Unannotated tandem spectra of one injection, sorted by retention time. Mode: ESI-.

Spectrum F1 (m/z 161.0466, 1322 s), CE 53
139.1339 / 999;
105.2569 / 949;
83.0902 / 897;
67.7827 / 888;
79.7134 / 879;
100.3767 / 879

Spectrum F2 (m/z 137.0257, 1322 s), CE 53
93.0356 / 999;
90.2009 / 425;
86.7531 / 407;
74.7948 / 387;
99.3863 / 385;
67.9406 / 361;
54.2768 / 357

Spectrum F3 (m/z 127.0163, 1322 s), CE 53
82.9466 / 999;
110.4177 / 213

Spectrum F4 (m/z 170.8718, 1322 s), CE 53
147.4538 / 999;
84.0389 / 936;
64.4404 / 930;
129.3653 / 887;
54.1576 / 877;
67.6415 / 859;
58.1203 / 837

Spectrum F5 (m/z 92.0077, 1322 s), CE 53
72.3313 / 999;
82.7608 / 850;
74.0238 / 815;
54.7466 / 811;
58.2369 / 797;
61.8599 / 788

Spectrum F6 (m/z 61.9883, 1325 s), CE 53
61.9883 / 999

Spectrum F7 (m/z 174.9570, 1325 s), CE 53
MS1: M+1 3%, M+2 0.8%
118.9674 / 999;
146.9621 / 938;
90.9722 / 459;
105.1169 / 183

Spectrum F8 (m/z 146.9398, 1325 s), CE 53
61.9883 / 999;
87.9262 / 81;
102.9502 / 70;
89.0249 / 64;
58.9589 / 32

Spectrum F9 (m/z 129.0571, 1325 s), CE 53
84.9437 / 999;
102.1594 / 529;
92.8349 / 453;
123.4658 / 433;
86.6786 / 421;
54.5592 / 385

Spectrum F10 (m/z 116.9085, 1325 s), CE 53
99.9268 / 999;
73.0296 / 719

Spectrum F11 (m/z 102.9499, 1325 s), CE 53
59.0137 / 999;
57.0344 / 588;
73.0298 / 373;
91.9757 / 345;
81.0416 / 307;
63.9991 / 253

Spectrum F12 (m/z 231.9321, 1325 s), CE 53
91.9741 / 999;
119.1892 / 820;
163.7020 / 807;
102.3040 / 784;
129.3784 / 779;
66.9778 / 757;
202.9936 / 704;
140.7970 / 669

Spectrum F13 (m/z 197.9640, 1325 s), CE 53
63.9623 / 999;
179.1308 / 870;
61.9883 / 852;
142.9408 / 822;
50.0087 / 627

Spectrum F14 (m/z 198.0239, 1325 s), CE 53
3104.8889 / 999;
1647.7671 / 791;
1745.1869 / 683;
560.1238 / 568;
561.7796 / 562;
486.0325 / 454

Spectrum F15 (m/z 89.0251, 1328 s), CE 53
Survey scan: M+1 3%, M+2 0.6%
89.0251 / 999;
71.0140 / 28;
87.0094 / 22

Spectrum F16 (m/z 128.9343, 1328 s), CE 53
84.9435 / 999;
120.6346 / 168;
70.2823 / 142;
56.9143 / 139;
53.8769 / 138;
75.3260 / 134;
57.4945 / 124

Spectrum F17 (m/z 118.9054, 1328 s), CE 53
93.6945 / 999;
86.6945 / 984;
76.8226 / 906;
65.9303 / 902;
56.8439 / 817;
59.0104 / 753

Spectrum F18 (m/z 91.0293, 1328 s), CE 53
91.0298 / 999;
83.5600 / 511;
84.1761 / 449;
51.4295 / 425;
80.1100 / 417;
58.1576 / 408

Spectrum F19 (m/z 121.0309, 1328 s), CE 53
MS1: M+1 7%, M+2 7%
121.0311 / 999;
50.6515 / 103;
54.4374 / 102

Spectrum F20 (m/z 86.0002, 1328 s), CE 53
86.0003 / 999;
77.8356 / 385;
64.3540 / 375

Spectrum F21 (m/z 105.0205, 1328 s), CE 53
59.0136 / 999;
67.6485 / 619;
65.8740 / 611;
88.2466 / 570

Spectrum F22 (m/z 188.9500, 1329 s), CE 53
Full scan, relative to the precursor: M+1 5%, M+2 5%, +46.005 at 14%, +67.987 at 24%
155.8138 / 999;
92.0522 / 999;
91.9775 / 935;
65.0786 / 834

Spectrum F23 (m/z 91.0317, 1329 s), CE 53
91.0296 / 999;
51.9895 / 631;
64.0041 / 587;
58.9439 / 541

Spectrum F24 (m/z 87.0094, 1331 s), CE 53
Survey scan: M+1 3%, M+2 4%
87.0094 / 999;
81.1416 / 313;
50.6308 / 290;
64.0998 / 265;
52.1478 / 241;
51.3091 / 237

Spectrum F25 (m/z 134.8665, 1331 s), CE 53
134.8669 / 999;
106.9810 / 73;
60.0808 / 72;
119.0801 / 62

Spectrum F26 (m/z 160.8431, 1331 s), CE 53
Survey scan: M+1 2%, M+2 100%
160.8430 / 999;
91.9760 / 94;
145.8974 / 90;
119.0307 / 65;
64.0614 / 61;
57.0784 / 55

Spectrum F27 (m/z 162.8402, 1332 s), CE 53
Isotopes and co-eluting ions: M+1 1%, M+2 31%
162.8404 / 999;
139.9082 / 128;
100.2059 / 119;
117.6777 / 115;
120.6584 / 112;
68.3097 / 108

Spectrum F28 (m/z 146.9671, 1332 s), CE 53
61.9883 / 999;
102.9500 / 68;
118.9678 / 54;
89.0250 / 46

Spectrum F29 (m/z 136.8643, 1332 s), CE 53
136.8644 / 999;
93.0355 / 496;
122.3432 / 150;
90.8145 / 144;
97.9125 / 144;
105.5114 / 141;
56.1623 / 128;
62.1836 / 127;
75.3649 / 127;
54.3200 / 115

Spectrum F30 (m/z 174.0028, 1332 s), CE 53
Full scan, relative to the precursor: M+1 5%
61.9883 / 999;
91.6576 / 95;
51.9042 / 89;
69.5175 / 85;
168.4614 / 84;
54.5437 / 83;
53.0857 / 82;
50.3938 / 81;
82.7604 / 79;
93.2183 / 77

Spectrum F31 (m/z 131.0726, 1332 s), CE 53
85.0664 / 999;
97.5655 / 854;
76.3325 / 789;
93.6664 / 778;
83.5063 / 673

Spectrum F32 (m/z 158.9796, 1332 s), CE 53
130.9845 / 999;
131.1591 / 996;
140.6927 / 929;
118.6518 / 921;
111.2559 / 904;
125.9845 / 858;
111.3349 / 847;
54.6097 / 778;
59.2597 / 777;
56.2191 / 741

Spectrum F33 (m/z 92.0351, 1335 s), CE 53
92.0352 / 999;
63.0762 / 41;
63.8985 / 37;
53.8017 / 34;
59.8419 / 31

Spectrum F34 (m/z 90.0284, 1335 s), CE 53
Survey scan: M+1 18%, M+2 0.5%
90.0285 / 999;
67.8823 / 57;
58.1761 / 52;
73.7593 / 49

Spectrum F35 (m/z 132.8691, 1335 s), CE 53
132.8691 / 999;
119.1038 / 60;
57.7531 / 56;
72.4583 / 52;
109.7825 / 51;
84.0737 / 45;
61.2007 / 43;
67.6051 / 43

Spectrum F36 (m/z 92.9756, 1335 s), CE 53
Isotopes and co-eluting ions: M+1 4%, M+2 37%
68.6700 / 999;
87.7112 / 956;
51.9340 / 876;
65.1556 / 869;
58.1177 / 814

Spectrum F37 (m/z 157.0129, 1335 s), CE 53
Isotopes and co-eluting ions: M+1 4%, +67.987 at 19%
89.0251 / 999;
134.0100 / 241;
52.9513 / 239;
148.7493 / 229;
70.5536 / 211;
83.4910 / 206;
91.5673 / 206;
77.8207 / 199;
57.4908 / 170

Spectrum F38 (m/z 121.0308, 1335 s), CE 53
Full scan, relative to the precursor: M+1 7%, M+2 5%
61.9882 / 999;
94.0304 / 945;
117.7720 / 479;
81.4691 / 444;
69.3198 / 426;
71.0541 / 388

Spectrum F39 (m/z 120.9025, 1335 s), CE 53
108.0232 / 999;
86.0809 / 943;
81.3481 / 937;
55.5424 / 818

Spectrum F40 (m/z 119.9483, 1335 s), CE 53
61.9883 / 999;
91.9734 / 159;
81.0218 / 150;
87.1028 / 147;
84.0764 / 141

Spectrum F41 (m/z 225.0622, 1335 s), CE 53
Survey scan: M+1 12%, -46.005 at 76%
67.9101 / 999;
181.1715 / 964;
144.9955 / 929;
127.9112 / 919;
51.0711 / 718

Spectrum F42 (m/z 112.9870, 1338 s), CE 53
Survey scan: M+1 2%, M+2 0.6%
68.9958 / 999;
112.9871 / 53;
110.0700 / 27;
95.8727 / 24;
56.9274 / 23

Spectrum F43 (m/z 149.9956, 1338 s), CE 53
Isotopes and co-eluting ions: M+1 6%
75.2622 / 999;
60.6363 / 962;
106.0061 / 927;
123.6352 / 900;
66.7589 / 767;
63.2445 / 728;
61.4343 / 712;
54.8391 / 711;
55.9792 / 699

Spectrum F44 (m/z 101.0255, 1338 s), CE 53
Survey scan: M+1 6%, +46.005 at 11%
91.6033 / 999;
63.6022 / 907;
73.1038 / 863;
57.0979 / 847;
59.5265 / 835;
55.4981 / 813;
58.6462 / 796

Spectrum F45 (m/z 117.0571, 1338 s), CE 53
99.9266 / 999;
73.0296 / 655;
117.0567 / 533;
71.0501 / 484;
60.0318 / 440;
70.1026 / 365

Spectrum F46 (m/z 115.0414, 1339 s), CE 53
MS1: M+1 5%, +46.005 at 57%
63.5983 / 999;
90.3254 / 990;
70.4244 / 951;
50.1435 / 842;
71.9833 / 826

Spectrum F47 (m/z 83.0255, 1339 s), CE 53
83.0255 / 999;
66.9437 / 488;
53.0046 / 443;
57.9307 / 431

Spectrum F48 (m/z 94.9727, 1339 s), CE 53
75.8598 / 999;
90.9102 / 999;
68.4785 / 956;
54.5011 / 939

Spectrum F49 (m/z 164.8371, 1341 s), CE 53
164.8375 / 999;
95.1054 / 375;
71.6809 / 303;
64.9001 / 294

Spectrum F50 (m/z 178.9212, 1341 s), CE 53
126.0477 / 999;
82.8302 / 966;
62.9961 / 962;
101.3634 / 873

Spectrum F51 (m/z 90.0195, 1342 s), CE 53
55.6663 / 999;
55.1996 / 811;
56.2863 / 811

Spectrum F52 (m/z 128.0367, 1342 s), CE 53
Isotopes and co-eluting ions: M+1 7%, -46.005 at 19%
128.0368 / 999;
103.6188 / 538;
90.0671 / 510;
118.5962 / 496;
81.2530 / 437;
60.1354 / 371

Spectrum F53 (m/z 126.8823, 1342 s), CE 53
82.9466 / 999;
111.5859 / 167;
89.2308 / 150;
69.4978 / 143;
88.6352 / 137;
64.0496 / 134;
51.7355 / 132;
58.1617 / 132;
56.8473 / 126

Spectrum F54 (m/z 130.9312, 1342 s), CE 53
85.0665 / 999;
81.5680 / 884;
88.9275 / 819;
102.5892 / 781;
77.2424 / 738;
65.3711 / 728

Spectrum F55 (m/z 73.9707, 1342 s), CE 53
59.3213 / 999;
58.9111 / 919

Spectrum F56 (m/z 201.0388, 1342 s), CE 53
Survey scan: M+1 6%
89.0252 / 999;
93.6335 / 304;
105.1488 / 298;
77.2426 / 285;
94.7371 / 276;
65.4068 / 262;
62.2055 / 255;
54.7102 / 241

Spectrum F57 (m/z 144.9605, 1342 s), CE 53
66.0559 / 999;
122.0543 / 978;
93.9506 / 950;
52.0395 / 854

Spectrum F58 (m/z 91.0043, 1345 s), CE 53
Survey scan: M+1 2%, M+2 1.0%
59.6348 / 999;
61.6375 / 925;
69.8898 / 919;
56.3263 / 875;
51.3702 / 859

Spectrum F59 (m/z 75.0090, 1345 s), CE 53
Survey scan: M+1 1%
75.0090 / 999;
59.2397 / 77

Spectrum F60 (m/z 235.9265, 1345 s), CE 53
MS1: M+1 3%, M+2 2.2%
181.1883 / 999;
129.0421 / 958;
69.8919 / 928;
91.0584 / 864;
128.8910 / 857

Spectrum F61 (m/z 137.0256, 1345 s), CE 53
93.0353 / 999;
91.9742 / 384;
108.8671 / 327;
65.0441 / 271

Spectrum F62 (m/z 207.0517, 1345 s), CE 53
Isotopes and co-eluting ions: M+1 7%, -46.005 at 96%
120.9014 / 999;
203.1819 / 917;
139.1714 / 860;
67.9702 / 827

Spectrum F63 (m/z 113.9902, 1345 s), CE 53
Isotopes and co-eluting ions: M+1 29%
69.7222 / 999;
77.0652 / 979;
50.6623 / 820;
52.8849 / 804

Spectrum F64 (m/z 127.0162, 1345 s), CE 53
82.9465 / 999;
118.8548 / 151;
97.4374 / 151;
57.1762 / 127

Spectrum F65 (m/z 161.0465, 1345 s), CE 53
128.1961 / 999;
101.9874 / 978;
65.6664 / 924;
137.3565 / 887;
131.9154 / 871;
56.3818 / 862;
68.4231 / 837

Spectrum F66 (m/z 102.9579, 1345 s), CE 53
59.0137 / 999;
73.0294 / 418;
57.0344 / 268;
56.0797 / 187

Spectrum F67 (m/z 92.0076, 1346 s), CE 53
74.0240 / 999;
81.2585 / 766;
61.9270 / 708;
71.7476 / 688;
53.4175 / 683

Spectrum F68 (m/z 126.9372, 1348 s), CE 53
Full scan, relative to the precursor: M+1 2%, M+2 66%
82.9465 / 999;
83.2207 / 214;
105.9462 / 208;
98.2791 / 199;
69.5619 / 196;
68.8013 / 193;
66.7404 / 184;
64.1529 / 182

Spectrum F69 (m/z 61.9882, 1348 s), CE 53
61.9883 / 999

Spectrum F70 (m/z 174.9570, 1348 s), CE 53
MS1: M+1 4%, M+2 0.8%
118.9675 / 999;
146.9624 / 739;
90.9721 / 384;
78.9414 / 198;
73.0282 / 190

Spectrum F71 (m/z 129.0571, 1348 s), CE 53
84.9437 / 999;
67.6591 / 606;
59.2145 / 576;
85.4938 / 537;
126.1027 / 534;
73.1918 / 533;
50.6394 / 504;
50.4184 / 433

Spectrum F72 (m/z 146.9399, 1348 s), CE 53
61.9883 / 999;
102.9499 / 96;
87.9260 / 83;
89.0255 / 51;
113.8730 / 36;
60.9929 / 31;
57.0003 / 29

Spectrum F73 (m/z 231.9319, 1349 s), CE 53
99.9268 / 999;
221.2677 / 959;
89.0493 / 892;
221.1910 / 879;
70.0630 / 803

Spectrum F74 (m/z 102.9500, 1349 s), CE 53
59.0137 / 999;
87.9259 / 436;
54.9991 / 383;
66.9421 / 339;
50.0188 / 331

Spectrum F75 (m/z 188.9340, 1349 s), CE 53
100.9547 / 999;
78.9930 / 829;
92.1223 / 762;
54.9442 / 704

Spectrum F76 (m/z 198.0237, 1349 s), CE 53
61.9883 / 999;
63.9624 / 465;
91.9749 / 453;
91.0197 / 309

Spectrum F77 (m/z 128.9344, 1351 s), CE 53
84.9438 / 999;
79.3584 / 262;
83.6359 / 215;
59.5169 / 214;
106.4195 / 207;
96.2030 / 196;
56.0962 / 195;
57.3397 / 182;
62.3898 / 176

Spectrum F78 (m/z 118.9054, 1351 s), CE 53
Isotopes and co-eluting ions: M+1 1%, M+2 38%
66.9675 / 999;
85.9757 / 978;
66.7553 / 949;
90.2846 / 900;
64.9845 / 839;
56.1888 / 790

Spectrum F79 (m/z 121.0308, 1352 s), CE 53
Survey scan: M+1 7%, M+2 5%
121.0308 / 999;
88.2750 / 121;
86.5164 / 109;
99.3243 / 106;
86.7008 / 99;
53.2494 / 94;
53.5852 / 86

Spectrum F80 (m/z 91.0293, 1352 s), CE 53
91.0297 / 999;
88.5888 / 299;
83.7141 / 296;
77.6564 / 294;
64.9682 / 293;
81.6344 / 271

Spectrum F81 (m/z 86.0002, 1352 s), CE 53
86.0004 / 999;
71.7096 / 494;
75.1624 / 469;
82.9245 / 467;
75.6475 / 415;
69.7868 / 401;
52.6753 / 379;
51.4989 / 362;
51.3577 / 352

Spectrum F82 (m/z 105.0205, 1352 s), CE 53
89.5541 / 999;
65.8579 / 965;
89.1104 / 949;
76.5435 / 928;
83.4557 / 811

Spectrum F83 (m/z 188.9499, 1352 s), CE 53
71.8901 / 999;
143.1040 / 992;
124.6241 / 942;
97.0065 / 922;
56.4929 / 821;
60.8646 / 794;
62.8259 / 785;
59.4491 / 695

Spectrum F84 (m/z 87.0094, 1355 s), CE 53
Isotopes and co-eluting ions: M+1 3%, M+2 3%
87.0093 / 999;
78.2203 / 232;
51.2124 / 174

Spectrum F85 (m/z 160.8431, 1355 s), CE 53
160.8431 / 999;
81.7854 / 139;
94.3894 / 129;
108.3917 / 120;
68.3026 / 112;
99.7501 / 109;
78.7475 / 106;
88.6143 / 105;
62.4295 / 99;
54.6196 / 96

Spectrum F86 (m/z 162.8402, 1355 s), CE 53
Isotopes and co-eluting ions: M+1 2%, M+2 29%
162.8402 / 999;
117.4021 / 130;
159.0401 / 112;
117.0256 / 107;
90.5421 / 105;
88.6614 / 103;
66.5499 / 102;
56.5741 / 100;
65.6070 / 99;
64.4527 / 97

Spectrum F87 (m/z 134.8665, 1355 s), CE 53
134.8669 / 999;
110.3922 / 76;
81.9029 / 67;
53.6391 / 58;
55.0072 / 52;
54.2400 / 50;
57.3513 / 50

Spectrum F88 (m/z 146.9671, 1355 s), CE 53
61.9883 / 999;
89.0251 / 97;
87.9257 / 60;
102.9502 / 51;
106.8499 / 41

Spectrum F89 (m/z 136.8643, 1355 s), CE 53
136.8639 / 999;
93.0355 / 766;
123.9626 / 163;
97.8931 / 157;
120.1010 / 155

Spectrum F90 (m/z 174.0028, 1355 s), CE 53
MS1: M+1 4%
61.9883 / 999;
63.9177 / 81;
100.0287 / 80;
60.8927 / 69;
53.9427 / 61

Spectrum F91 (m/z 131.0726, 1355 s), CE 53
85.0664 / 999;
117.9830 / 642;
131.0732 / 630;
91.9756 / 613;
87.9631 / 567;
85.0235 / 554

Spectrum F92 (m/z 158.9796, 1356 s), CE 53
139.2347 / 999;
87.7192 / 865;
73.2829 / 809;
72.0639 / 779;
96.7315 / 730

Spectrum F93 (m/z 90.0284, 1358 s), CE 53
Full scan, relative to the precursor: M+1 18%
90.0285 / 999;
84.4199 / 69;
57.0496 / 64;
74.4654 / 57;
66.4902 / 55;
60.3593 / 54;
53.1684 / 54

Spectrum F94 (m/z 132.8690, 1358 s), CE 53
132.8691 / 999;
93.4382 / 88;
82.4853 / 84;
119.4430 / 83;
128.6278 / 76;
103.2778 / 74;
85.5576 / 68;
53.9817 / 61;
51.0525 / 58

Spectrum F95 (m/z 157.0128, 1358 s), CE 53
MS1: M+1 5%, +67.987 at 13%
89.0252 / 999;
67.4747 / 212;
76.5571 / 203;
152.0578 / 190;
53.1098 / 180;
63.5033 / 177

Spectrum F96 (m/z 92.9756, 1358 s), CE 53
64.1140 / 999;
61.1445 / 958;
64.7591 / 915;
70.3074 / 893;
89.7782 / 871

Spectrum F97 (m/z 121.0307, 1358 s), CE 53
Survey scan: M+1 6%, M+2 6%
61.9882 / 999;
94.0305 / 881;
94.3450 / 508

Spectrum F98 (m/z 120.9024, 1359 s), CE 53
112.9564 / 999;
58.2879 / 709;
90.5708 / 677;
73.8549 / 601;
55.4667 / 595

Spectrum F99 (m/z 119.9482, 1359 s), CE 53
61.9883 / 999;
91.8107 / 144;
102.7531 / 137;
72.1145 / 133;
80.9784 / 130;
51.0159 / 121;
51.3906 / 109

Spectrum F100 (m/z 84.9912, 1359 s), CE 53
84.9913 / 999;
82.2873 / 569;
56.5658 / 490;
53.2394 / 458

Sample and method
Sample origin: Rattus norvegicus
Instrument: Thermo Q Exactive Orbitrap
Time: 3 weeks treatment
Health: control (group housed)
Material: serum
Treatment: vehicle (saline)
This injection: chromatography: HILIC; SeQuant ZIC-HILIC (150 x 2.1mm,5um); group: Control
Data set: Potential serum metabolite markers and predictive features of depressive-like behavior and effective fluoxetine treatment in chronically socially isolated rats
